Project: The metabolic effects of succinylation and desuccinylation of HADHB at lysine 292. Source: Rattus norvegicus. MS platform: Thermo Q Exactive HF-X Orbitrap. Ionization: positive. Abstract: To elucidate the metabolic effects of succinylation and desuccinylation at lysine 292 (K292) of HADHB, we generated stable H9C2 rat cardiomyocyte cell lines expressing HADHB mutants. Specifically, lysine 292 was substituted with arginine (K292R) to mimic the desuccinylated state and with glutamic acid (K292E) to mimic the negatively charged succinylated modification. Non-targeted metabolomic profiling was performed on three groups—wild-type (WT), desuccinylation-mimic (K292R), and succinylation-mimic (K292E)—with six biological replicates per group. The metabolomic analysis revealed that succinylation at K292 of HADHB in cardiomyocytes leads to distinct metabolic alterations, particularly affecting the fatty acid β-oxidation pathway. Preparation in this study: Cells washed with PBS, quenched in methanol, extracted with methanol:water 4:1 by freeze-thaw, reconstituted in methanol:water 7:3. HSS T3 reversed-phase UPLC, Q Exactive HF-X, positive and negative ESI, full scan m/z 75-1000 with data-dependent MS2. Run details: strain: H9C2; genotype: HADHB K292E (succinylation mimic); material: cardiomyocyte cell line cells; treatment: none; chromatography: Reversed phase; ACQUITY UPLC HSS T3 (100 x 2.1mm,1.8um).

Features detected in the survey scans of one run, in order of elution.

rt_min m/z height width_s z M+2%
6.94 326.3433 3.2e6 5 - -
6.94 742.5759 2.5e6 5 - -
6.94 833.5848 1.6e6 5 - -
6.96 593.3667 6.2e6 6 - -
6.96 482.3613 5.1e6 6 - -
6.96 621.4158 4.1e6 5 - -
6.97 272.2581 6.1e6 3 - -
6.97 555.4090 4.8e6 4 - -
6.97 151.0968 4.7e6 5 - -
6.97 132.0996 3.3e6 7 - -
6.98 283.1752 7.6e6 4 - -
6.98 121.0985 5.8e6 4 - -
6.98 513.4187 3.1e6 7 - -
6.98 110.3420 2.9e6 4 - -
6.98 121.3488 2.5e6 5 - -
6.98 177.1119 2.2e6 4 - -
6.98 373.2358 2.1e6 7 - -
6.98 132.1047 2.0e6 4 - -
6.99 99.0808 6.8e6 5 - -
6.99 99.0845 4.6e6 5 - -
6.99 110.3378 3.2e6 4 - -
6.99 121.3443 2.7e6 5 - -
6.99 733.6211 2.7e6 4 - -
6.99 94.8245 2.5e6 4 - -
6.99 99.3317 1.7e6 4 - -
6.99 94.8274 1.6e6 4 - -
7.00 690.5534 3.6e6 7 - -
7.02 748.5196 4.7e6 7 - -
7.02 102.0916 3.3e6 19 - -
7.02 133.0860 2.3e6 4 - -
7.03 78.1735 1.6e6 8 - -
7.04 510.3539 3.8e6 10 - -
7.04 764.5564 3.5e6 11 - -
7.04 832.5789 3.3e6 11 - -
7.04 81.5929 3.1e6 8 - -
7.04 341.2687 2.1e6 6 - -
7.05 748.5896 5.0e6 15 - -
7.05 794.6001 4.8e6 9 1 -
7.05 757.5589 4.1e6 7 - -
7.05 813.6174 3.3e6 10 1 -
7.05 731.5458 3.0e6 12 - -
7.05 678.5088 2.9e6 8 - -
7.05 108.0812 2.7e6 12 - -
7.05 742.5760 2.3e6 8 - -
7.05 767.5737 2.2e6 5 - -
7.05 793.5912 2.0e6 5 - -
7.05 81.5958 1.8e6 5 - -
7.05 190.1415 1.6e6 6 - -
7.05 327.4054 1.6e6 6 - -
7.05 84.2865 1.3e6 5 - -
7.05 84.3954 1.1e6 8 - -
7.05 190.1499 1.0e6 7 - -
7.07 124.0868 3.9e6 5 - -
7.07 745.6033 3.8e6 8 - -
7.07 120.1020 2.2e6 11 - -
7.07 663.4529 1.4e6 5 - -
7.07 81.5048 1.2e6 8 - -
7.07 271.3194 1.2e6 5 - -
7.08 280.2487 5.2e6 5 - -
7.08 127.1233 2.7e6 41 - -
7.08 88.1126 1.1e6 7 - -
7.09 731.5351 3.0e6 8 - -
7.09 284.2952 2.9e6 7 - -
7.09 708.5469 2.4e6 8 - -
7.09 796.6117 1.8e6 6 - -
7.09 122.0967 1.7e6 8 - -
7.09 304.2998 1.3e6 14 - -
7.09 111.0205 8.6e5 4 - -
7.11 781.5596 3.0e6 7 - -
7.11 706.5971 1.9e6 7 - -
7.11 160.1334 1.1e6 8 - -
7.12 755.5377 1.5e6 11 - -
7.12 463.4500 1.3e6 15 - -
7.12 390.3359 1.1e6 8 - -
7.13 342.3370 4.0e6 24 1 -
7.13 368.3529 1.8e6 21 - -
7.13 850.6106 1.6e6 4 - -
7.13 340.3201 1.2e6 20 - -
7.13 370.3683 1.0e6 8 - -
7.13 401.2568 7.7e5 4 - -
7.13 356.3164 7.6e5 8 - -
7.14 351.3222 6.3e6 7 - -
7.14 692.5153 2.7e6 9 - -
7.14 362.3682 1.1e6 17 - -
7.14 105.1044 6.2e5 9 - -
7.14 82.9512 4.9e5 4 - -
7.16 124.0869 2.6e6 3 - -
7.16 129.1387 1.2e6 59 - -
7.16 79.8354 6.2e5 4 - -
7.17 591.4075 5.9e6 4 1 -
7.17 86.0970 5.4e6 30 - -
7.17 635.4323 4.5e6 4 1 -
7.17 651.4105 3.1e6 4 1 -
7.17 679.4565 2.5e6 4 - -
7.17 695.4326 1.9e6 4 1 -
7.17 722.5072 1.7e6 6 - -
7.18 547.3790 4.5e6 4 1 -
7.18 607.3809 3.2e6 4 1 -
7.18 992.7441 1.2e6 6 - -
7.18 146.6096 5.5e5 3 - -
7.18 464.4516 4.3e5 8 - -
7.19 454.3750 5.8e6 7 1 -
7.19 806.5646 5.4e6 3 - -
7.19 322.2953 5.0e6 3 1 -
7.19 410.3467 3.6e6 7 1 -
7.19 948.7167 3.4e6 7 1 17
7.19 305.2676 2.8e6 4 - -
7.19 366.3189 2.5e6 4 - -
7.19 563.3523 2.1e6 4 - -
7.19 634.4535 1.9e6 3 - -
7.19 327.2495 1.9e6 3 - -
7.19 503.3523 1.7e6 4 - -
7.19 349.2957 1.4e6 3 - -
7.19 459.3284 1.2e6 6 - -
7.19 415.3035 8.8e5 5 - -
7.19 953.6756 6.3e5 9 - -
7.19 777.5665 5.5e5 7 - -
7.19 371.2774 4.7e5 3 - -
7.21 417.3778 1.4e6 10 - -
7.21 590.4287 1.4e6 4 - -
7.21 524.3690 1.3e6 7 - -
7.21 546.3980 1.1e6 3 - -
7.22 811.6656 4.7e5 4 - -
7.22 136.9403 4.5e5 9 - -
7.23 485.2885 5.7e6 4 1 -
7.23 502.3181 4.0e6 4 1 -
7.23 588.3870 2.7e6 5 1 -
7.23 530.3486 2.4e6 4 1 -
7.23 887.6481 1.4e6 5 1 -
7.23 507.2739 9.0e5 3 - -
7.23 491.3465 4.8e5 5 - -
7.23 91.0546 4.1e5 5 - -
7.23 221.1861 3.4e5 5 - -
7.23 90.0917 2.7e5 16 - -
7.24 904.6980 1.5e6 9 1 -
7.24 550.3405 8.9e5 6 - -
7.24 104.0990 6.8e5 14 - -
7.24 551.3399 6.0e5 4 - -
7.24 371.3722 3.4e5 5 - -
7.25 336.3112 4.8e6 10 1 -
7.25 718.5730 1.9e6 11 - -
7.25 860.6709 3.6e5 5 - -
7.25 678.5088 2.9e5 8 - -
7.27 284.2953 1.4e6 5 - -
7.27 104.1150 7.9e5 10 - -
7.27 767.5737 3.5e5 8 - -
7.27 520.5099 2.8e5 8 - -
7.27 765.5574 2.8e5 5 - -
7.28 863.6882 3.6e5 23 - -
7.28 283.2624 2.7e5 13 - -
7.29 726.5514 6.1e5 8 - -
7.29 692.5152 4.8e5 8 - -
7.29 952.6806 4.6e5 4 - -
7.31 358.3685 1.4e6 17 - -
7.31 908.6558 9.1e5 5 1 31
7.31 438.3434 4.1e5 3 - -
7.31 728.5179 4.0e5 5 - -
7.31 861.6748 3.2e5 6 - -
7.31 340.3937 3.1e5 12 - -
7.31 239.1057 2.8e5 10 - -
7.32 864.6267 1.7e6 4 1 -
7.32 725.5552 7.7e5 10 - -
7.33 776.5674 6.7e6 5 1 -
7.33 820.6017 3.9e6 5 1 -
7.33 781.5341 1.2e6 3 - -
7.33 825.5565 6.3e5 6 - -
7.34 83.0610 3.4e6 5 - -
7.34 737.4986 1.9e6 5 1 -
7.34 797.5066 9.7e5 5 - -
7.36 693.4747 3.3e6 4 1 -
7.36 709.4494 2.7e6 5 1 15
7.36 753.4799 1.5e6 5 - -
7.36 482.3242 8.8e5 8 1 -
7.36 76.5006 6.4e5 4 - -
7.36 76.5034 3.0e5 5 - -
7.37 649.4519 4.9e6 5 1 6
7.37 665.4205 3.5e6 5 1 16
7.37 113.0713 7.2e5 5 - -
7.37 672.5272 6.1e5 5 - -
7.37 428.3741 4.9e5 9 - -
7.37 366.3191 4.6e5 3 - -
7.38 605.4251 5.4e6 5 1 8
7.38 79.9902 6.4e5 14 - -
7.38 104.1149 6.4e5 20 - -
7.38 104.1000 6.3e5 7 - -
7.38 359.3719 3.2e5 16 - -
7.38 96.9223 2.7e5 12 - -
7.39 621.3983 4.1e6 6 1 14
7.39 628.5016 9.0e5 5 - -
7.39 112.8960 8.9e5 4 - -
7.39 701.5547 4.8e5 8 - -
7.39 114.8933 3.6e5 25 - -
7.41 577.3741 5.2e6 5 1 15
7.41 495.3872 2.1e6 4 - -
7.41 380.3368 1.6e6 5 1 -
7.41 584.4772 1.2e6 5 - -
7.41 431.3924 8.1e5 14 1 -
7.41 128.1006 3.8e5 4 - -
7.41 731.5458 3.4e5 6 - -
7.41 824.5513 2.8e5 30 - -
